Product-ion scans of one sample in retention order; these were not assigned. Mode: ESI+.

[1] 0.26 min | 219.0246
82.9415:75 90.9751:101 104.0928:66 125.9775:57 137.9747:95 149.9665:75 149.9933:167 164.0298:81 177.9999:92 219.0248:999

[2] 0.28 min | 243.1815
104.1063:999 162.0553:23 173.0774:31 183.1177:26 185.9606:39 203.0524:206 204.0521:33 221.0468:25 226.0709:23 243.1813:71

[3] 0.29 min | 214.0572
90.0541:393 110.0677:60 126.0239:63 155.0563:54 155.1019:67 159.0786:69 173.0418:130 184.1307:69 197.0739:52 214.0592:999

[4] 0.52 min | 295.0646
132.9578:80 159.0255:999 160.0268:152 168.0661:70 174.9671:66 192.9774:68 199.1714:60 219.0142:64 253.0329:102 276.1031:211

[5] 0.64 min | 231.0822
86.0966:108 99.0756:144 132.0898:104 149.0168:119 155.9742:104 158.0173:119 167.0357:133 172.0986:187 205.1446:172 231.0804:999

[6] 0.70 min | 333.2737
85.0298:123 163.1169:117 214.1121:135 214.9558:96 229.1367:114 239.2365:153 272.1091:96 331.1983:117 331.2601:607 333.2735:999

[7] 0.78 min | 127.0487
80.9963:59 84.9587:167 110.9735:72 127.0469:999

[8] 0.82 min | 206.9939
115.9552:104 143.9990:232 150.0527:133 153.0767:128 156.9672:142 158.9744:128 164.9802:123 188.1262:109 197.1373:133 206.9948:999

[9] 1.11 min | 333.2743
120.0797:336 148.0745:95 159.0266:95 159.1099:140 165.0250:95 166.0842:225 202.1257:101 287.2408:124 331.2630:999 333.2749:609

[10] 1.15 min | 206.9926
110.1065:107 115.0366:107 149.0119:111 150.9695:203 156.9786:107 162.0550:107 176.0159:111 192.0645:111 195.0639:100 206.9927:999

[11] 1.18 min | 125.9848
80.9432:79 84.9585:999 85.9629:66 103.0703:66 124.0189:101

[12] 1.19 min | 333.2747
120.0801:649 123.0425:145 135.0674:150 148.9895:145 166.0828:511 221.1446:150 258.0961:212 303.1992:157 331.2578:999 333.2721:846

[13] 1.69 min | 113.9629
90.9478:110 113.9631:999

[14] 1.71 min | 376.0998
130.0473:142 136.0610:999 152.0544:368 153.0583:183 200.1432:100 288.0861:113 335.1615:176 374.1631:119 374.2063:240 376.0995:531

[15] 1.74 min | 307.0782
112.0513:81 135.0289:130 136.0596:889 147.1137:67 152.0540:999 186.0208:66 197.1267:98 212.9301:66 225.0951:67 245.0746:67

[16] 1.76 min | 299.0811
84.0813:30 97.0267:66 119.0358:59 129.0999:53 136.0605:999 137.0638:69 152.0548:152 244.1549:31 276.0769:35 299.0844:195

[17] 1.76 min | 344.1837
118.0822:215 136.0613:260 181.0991:332 215.1342:349 216.1489:226 227.0784:171 229.1155:240 326.1669:476 342.2050:209 344.1858:999

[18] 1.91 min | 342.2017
115.0810:174 116.0706:405 129.0963:185 173.1260:279 228.1277:239 229.1169:181 229.1496:329 329.0096:192 340.1714:257 342.2003:999

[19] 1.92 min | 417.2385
86.0966:999 133.0592:634 203.1025:863 217.1172:968 219.1210:551 231.1336:655 299.1167:718 338.2820:760 403.1441:520 415.2179:760

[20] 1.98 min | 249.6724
86.0962:906 136.0735:360 158.0869:340 172.0746:599 185.0684:386 199.1824:293 231.0807:353 232.0560:813 232.0919:999 248.0980:346

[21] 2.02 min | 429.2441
132.1035:69 147.0770:80 169.1047:70 197.0901:88 217.1131:70 314.1688:82 316.1556:117 356.1756:85 427.2512:291 429.2451:999

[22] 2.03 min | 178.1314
84.0811:24 118.0651:19 125.0174:18 133.0502:20 133.1052:27 149.0079:32 160.0701:50 161.0789:38 173.0362:21 178.1314:999

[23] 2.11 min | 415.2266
86.0965:293 120.0827:249 129.0987:534 136.0756:333 199.1095:249 201.1210:237 258.1433:241 281.0986:521 399.2293:225 415.2283:999

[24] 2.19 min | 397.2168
86.0956:145 104.0511:96 120.0784:78 129.0998:91 179.0800:101 213.1597:68 275.1707:78 338.1662:152 339.1688:110 397.2192:999

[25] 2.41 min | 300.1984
116.0699:175 140.0543:138 143.0916:257 187.0357:132 193.1356:326 202.1035:257 212.1264:179 216.1206:222 269.7849:150 300.1952:999

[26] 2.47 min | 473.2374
116.0668:355 126.0521:234 169.1348:221 213.1582:290 259.1068:316 311.1761:264 358.1741:501 359.1760:216 360.1830:376 473.2392:999

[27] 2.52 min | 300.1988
81.0716:215 102.0892:294 129.1018:132 171.1133:97 182.0814:108 193.1380:319 202.1042:126 216.1230:189 217.1266:112 300.1967:999

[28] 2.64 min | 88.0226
78.0001:999 86.0067:512

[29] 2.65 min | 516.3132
86.0971:107 136.0705:119 229.1471:240 397.1351:117 399.2415:117 417.2460:240 454.2564:110 514.2131:114 514.2967:210 516.3157:999

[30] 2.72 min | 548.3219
86.0975:239 231.0958:275 244.1635:340 435.2298:210 526.5016:268 526.9866:268 545.3027:275 545.7866:249 546.3241:333 548.3262:999

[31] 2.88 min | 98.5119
77.9995:211 80.9834:144 86.0069:300 96.0085:999

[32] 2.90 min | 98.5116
77.9988:411 87.0048:999 96.0093:875 97.0081:242

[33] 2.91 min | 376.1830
86.0962:167 120.0794:132 137.0698:100 243.0830:169 243.1295:104 269.1376:111 279.1252:132 353.1704:113 374.1680:161 376.1848:999

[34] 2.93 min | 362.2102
100.0771:227 116.0705:252 132.1017:207 139.0845:252 183.0898:382 184.0931:215 217.1336:215 307.1919:227 360.1487:439 362.2080:999

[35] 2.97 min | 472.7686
86.0950:537 116.0675:261 196.0570:211 215.1363:286 242.1487:308 370.2283:333 428.2596:999 453.1748:204 470.2921:204 471.2563:326

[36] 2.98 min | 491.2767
120.0798:192 136.0700:134 145.0596:999 146.0630:115 187.1449:130 229.1141:182 263.1385:158 396.1490:97 489.2616:158 491.2804:871

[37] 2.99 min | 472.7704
84.0429:287 86.0960:198 229.1509:278 242.1476:423 352.1959:225 352.6982:213 428.2589:346 470.2378:207 470.2994:207 472.7719:999

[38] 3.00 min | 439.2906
86.0977:295 211.1442:599 212.1473:223 229.1510:667 230.1543:232 326.2059:631 327.2079:232 437.1557:236 437.2281:227 439.2965:999

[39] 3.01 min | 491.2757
145.0595:999 146.0593:138 217.1346:96 263.1358:634 329.2109:111 376.1580:76 473.2766:90 488.2523:86 489.2426:178 491.2740:928

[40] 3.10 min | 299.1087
97.0732:142 107.0828:162 112.0266:166 154.1153:137 182.1156:823 184.9971:137 258.0966:137 268.0627:162 295.1109:147 299.1071:999

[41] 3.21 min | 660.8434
129.0633:192 169.0951:243 201.1235:370 229.1169:445 230.1584:185 346.1725:202 617.3304:246 657.3834:209 658.3465:219 660.8460:999

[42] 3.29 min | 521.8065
86.0952:513 120.0777:999 143.1093:288 171.1117:321 185.0894:311 217.1336:288 233.1262:324 436.7535:996 437.2595:553 521.8054:513

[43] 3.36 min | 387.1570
121.0870:30 126.0902:36 138.0895:40 180.1001:999 181.1025:102 223.1051:20 305.1844:222 306.1854:35

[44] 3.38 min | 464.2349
156.0666:66 218.0493:143 321.1866:92 327.1619:70 361.1375:112 379.1557:193 443.1178:313 461.7051:74 462.2559:89 464.2365:999

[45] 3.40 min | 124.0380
80.0476:81 106.0051:100 114.9632:85 124.0402:999

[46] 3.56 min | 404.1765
116.0692:204 138.0448:137 229.1483:160 263.1391:169 269.1851:150 352.2333:156 358.1787:214 386.1699:303 387.2588:169 404.1810:999

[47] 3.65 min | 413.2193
157.0759:303 185.0687:170 251.1839:117 282.1219:588 316.1677:308 317.1678:135 339.2177:129 357.1836:94 411.2253:172 413.2202:999

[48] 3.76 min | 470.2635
166.0854:130 211.1205:114 272.1450:69 277.2136:75 344.1734:131 345.1789:553 346.1807:115 422.2947:56 468.2442:119 470.2630:999

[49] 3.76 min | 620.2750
185.0866:167 217.1317:871 233.0944:161 245.1265:185 261.0900:227 360.1896:276 477.2131:161 505.2054:179 602.2691:140 620.2830:999

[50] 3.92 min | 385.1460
86.0969:210 213.0701:188 265.1900:171 280.8782:158 281.7992:162 289.1275:223 310.1626:175 351.2234:346 376.1695:153 385.1424:999

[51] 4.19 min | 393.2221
143.0870:89 147.1175:119 161.1340:116 199.1436:114 207.1426:106 233.0788:101 275.2032:114 375.2209:134 391.2114:215 393.2268:999

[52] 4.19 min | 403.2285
266.1725:136 275.1768:139 331.2086:849 334.2235:139 344.1693:139 351.2292:221 369.2533:214 383.0993:157 401.2344:264 403.2303:999

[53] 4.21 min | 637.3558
180.1005:257 215.1388:151 466.2332:745 467.2429:415 468.2535:245 536.2448:218 538.2402:179 591.3165:999 592.3254:251 637.3621:527

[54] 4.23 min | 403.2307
157.1051:141 179.0945:120 329.7567:136 331.2182:287 333.2177:261 369.2366:341 371.2542:205 387.2565:279 389.2527:161 403.2265:999

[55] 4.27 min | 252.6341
153.0277:126 176.0793:133 182.1033:187 183.0888:137 193.0819:137 202.0765:130 214.1108:217 217.2685:122 250.1286:221 251.1243:999

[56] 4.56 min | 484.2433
121.0974:108 241.1579:190 331.1681:353 359.1609:999 360.1598:227 369.2415:349 371.2541:227 464.2833:139 469.2189:137 484.2383:520

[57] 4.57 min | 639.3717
285.1625:267 466.2329:252 467.2435:357 468.2488:978 469.2562:252 591.3226:289 592.3200:325 593.3369:999 594.3400:220 639.3738:833

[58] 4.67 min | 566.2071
409.2025:98 410.2072:51 427.2149:360 428.2157:78 445.2247:514 446.2293:134 463.2323:115 525.1823:267 543.1912:999 544.1958:202

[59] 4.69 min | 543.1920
427.2151:207 428.2192:237 445.2254:404 463.2430:135 498.4901:287 525.1833:376 541.1502:277 541.3046:137 541.3518:145 543.1964:999

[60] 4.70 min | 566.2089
371.2537:86 427.2139:506 428.2150:157 445.2262:529 446.2300:181 463.2371:77 525.1772:282 543.1915:999 544.1907:217 545.1958:74

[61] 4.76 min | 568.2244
393.2077:180 411.2204:343 412.2213:119 429.2305:244 447.2402:143 509.1888:78 527.1967:606 528.2007:167 545.2069:999 546.2073:113

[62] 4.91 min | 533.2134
142.9385:498 415.2648:138 415.3239:250 416.3249:142 447.2345:126 491.2343:129 493.2395:115 531.2903:201 531.3406:230 533.2179:999

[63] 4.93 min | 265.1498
81.0709:470 206.2462:440 215.1158:959 224.1230:999 233.1287:769 242.1364:589 246.1309:490 253.8287:420 254.1468:490 263.1458:669

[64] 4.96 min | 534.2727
142.9378:494 362.2269:375 411.2227:543 429.2356:433 447.2386:566 465.2571:290 483.2640:999 484.2621:712 511.2580:996 512.2564:270

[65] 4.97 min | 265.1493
147.0426:297 147.1175:374 183.0818:322 215.1179:999 224.1209:754 225.1199:329 233.1203:522 252.1428:309 253.1313:354 263.1478:935

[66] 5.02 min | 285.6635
176.0777:221 206.1122:444 215.1196:588 224.1237:999 233.1290:745 242.1314:692 251.1394:492 260.1426:586 263.1413:184 272.1536:778

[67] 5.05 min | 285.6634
206.1103:273 215.1163:818 224.1230:999 233.1282:568 242.1333:699 251.1398:722 260.1448:402 263.1466:351 272.1548:616 274.1573:237

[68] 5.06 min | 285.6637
206.1130:306 215.1176:448 224.1229:999 233.1295:521 242.1334:450 251.1417:384 254.1463:133 260.1444:234 272.1543:283 274.1558:161

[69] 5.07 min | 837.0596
355.2614:365 356.2647:102 373.2705:209 431.2758:999 432.2787:225 447.2410:110 632.4139:367 632.9170:329 633.4144:111 837.0675:161

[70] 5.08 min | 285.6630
206.1121:486 215.1161:219 224.1228:999 233.1289:841 242.1361:564 251.1377:358 254.1465:152 260.1413:346 272.1511:333 274.1539:334

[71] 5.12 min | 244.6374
138.0760:143 164.0767:102 184.1013:132 203.0604:121 206.1096:399 215.1191:428 224.1240:972 233.1289:999 234.1283:170 242.1343:880

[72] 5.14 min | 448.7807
373.2742:331 401.2517:324 410.2594:557 410.7584:331 419.2646:331 428.2648:395 429.2290:458 437.2749:999 437.7741:402 447.2367:729

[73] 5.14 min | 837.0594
355.2609:533 373.2729:360 429.2294:186 431.2751:999 432.2770:157 447.2408:232 465.2520:279 632.4120:432 632.9155:201 837.0587:465

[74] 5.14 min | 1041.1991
355.2598:749 373.2714:630 447.2404:260 465.2525:364 632.4116:917 632.9135:809 633.4153:311 836.5579:936 837.0606:999 837.5604:508

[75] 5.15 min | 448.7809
355.2608:690 373.2724:791 401.2445:394 410.2588:405 411.2195:602 419.2661:483 428.2650:459 429.2298:521 437.2664:285 447.2388:999

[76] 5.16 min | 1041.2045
355.2637:564 373.2713:585 465.2489:348 632.4130:643 632.9180:476 836.0574:264 836.5547:999 837.0547:716 837.5652:409 838.0583:272

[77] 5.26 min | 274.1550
173.1319:270 184.0738:283 187.8480:331 206.1123:297 214.8446:310 224.1217:999 233.1249:837 241.1266:594 242.0766:263 242.1344:547

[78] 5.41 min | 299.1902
95.0844:106 110.0699:165 119.0845:134 124.0693:88 135.1156:118 147.0724:206 156.0758:440 166.0869:93 255.7973:100 299.1910:999

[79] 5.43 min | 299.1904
81.0679:96 96.0909:73 110.0727:109 124.0708:64 147.0705:184 156.0755:392 159.1223:90 243.9903:66 275.1218:73 299.1910:999

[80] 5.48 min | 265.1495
119.0862:159 131.0869:143 215.1163:214 223.1143:316 224.1232:999 233.1308:634 241.1304:138 242.1352:592 251.1418:201 254.1425:305

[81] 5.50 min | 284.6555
186.0938:320 214.1105:300 215.1028:254 223.1181:539 232.1179:219 253.1355:328 254.1512:226 262.1405:371 271.1435:972 273.1486:999

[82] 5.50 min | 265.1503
163.1490:223 195.1168:177 214.1118:329 223.1202:308 224.1232:999 232.1160:266 233.1279:434 242.1316:223 254.1480:282 263.1497:202

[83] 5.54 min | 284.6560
214.1099:362 223.1136:999 232.1186:564 233.1261:170 241.1283:699 244.1331:176 253.1337:328 257.2447:180 262.1475:300 273.1402:205

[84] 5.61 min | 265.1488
169.0701:325 170.0782:222 183.0838:155 206.1124:323 215.1208:311 224.1225:999 233.1279:340 242.1335:448 254.1437:585 263.1497:499

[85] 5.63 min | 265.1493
128.0599:112 199.0670:122 206.1099:196 215.1139:173 224.1229:999 233.1272:515 242.1351:242 251.1418:202 254.1410:227 263.1484:356

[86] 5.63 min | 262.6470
147.1148:170 171.0777:148 206.1130:372 215.1139:218 224.1199:999 233.1312:620 242.1320:597 251.1421:185 254.1450:227 261.1248:406

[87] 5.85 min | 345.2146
147.0532:83 184.0715:81 198.0928:75 205.0602:81 219.0757:102 284.2018:113 285.1988:139 286.2009:117 305.1154:96 345.2155:999

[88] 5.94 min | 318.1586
180.1024:999 206.0467:274 224.0549:251 250.2512:330 273.1685:183 280.2631:679 281.2656:264 298.2736:193 316.2803:232 318.1562:232

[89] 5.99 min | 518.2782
395.2203:143 413.2329:447 414.2423:135 431.2437:466 432.2441:101 449.2556:404 465.2458:156 467.2683:470 495.2613:999 496.2613:121

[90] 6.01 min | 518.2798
395.2175:214 413.2412:376 414.2409:131 431.2415:355 432.2521:175 449.2598:401 467.2685:355 469.2647:129 495.2591:999 496.2774:175

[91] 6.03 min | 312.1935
110.0724:403 121.0649:219 136.0752:315 153.1249:223 156.0759:241 247.2346:329 265.2525:999 269.0674:197 310.2036:223 312.1941:635

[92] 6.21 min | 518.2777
395.2287:166 413.2321:416 431.2441:495 432.2475:193 449.2565:365 450.2586:102 467.2662:310 468.2700:138 495.2614:999 496.2672:282

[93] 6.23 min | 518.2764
395.2179:260 413.2356:797 414.2356:263 431.2483:945 432.2474:245 449.2584:661 467.2635:703 468.2761:153 495.2589:999 496.2614:250

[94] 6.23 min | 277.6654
161.1289:223 170.0758:335 190.1005:229 216.1249:372 225.1345:308 228.1359:255 237.1423:999 239.1449:260 255.1535:229 275.1727:319

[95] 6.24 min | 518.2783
395.2245:215 413.2351:461 431.2554:329 447.2437:288 449.2582:592 450.2634:239 465.2451:215 467.2707:432 495.2643:999 496.2599:538

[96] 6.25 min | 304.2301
79.0500:195 81.0750:173 121.0983:208 135.1152:324 209.1831:337 242.0731:195 270.1523:177 271.0831:173 287.1992:999 288.2109:264

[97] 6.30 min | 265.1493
107.0838:271 132.0866:200 145.0994:228 163.8665:328 180.0046:257 230.0862:221 245.2312:257 246.1155:214 249.1076:214 254.1394:999

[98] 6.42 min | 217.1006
88.9499:61 130.9996:97 149.0132:86 151.9377:115 181.0152:82 182.0455:72 185.0964:118 195.0095:61 207.1326:79 217.1034:999

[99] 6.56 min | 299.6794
224.1236:314 229.1305:195 238.1386:343 247.1497:462 256.1477:999 265.1529:841 268.1598:467 274.1569:146 277.1658:255 283.2686:180

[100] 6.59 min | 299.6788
135.0799:358 159.1161:349 237.1886:452 238.1383:999 247.1343:650 253.1230:358 256.1482:829 259.1514:443 264.1302:339 282.2801:377

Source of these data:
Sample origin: Mus musculus
Instrument: maXis
Preparation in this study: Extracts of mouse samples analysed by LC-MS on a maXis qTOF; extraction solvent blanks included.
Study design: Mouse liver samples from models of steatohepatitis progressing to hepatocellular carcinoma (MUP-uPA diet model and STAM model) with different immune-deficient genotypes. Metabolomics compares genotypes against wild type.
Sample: model: MUP-uPA; genotype: wild type
Dataset: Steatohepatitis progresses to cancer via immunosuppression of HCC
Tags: HCC, NAFLD, NASH
Repository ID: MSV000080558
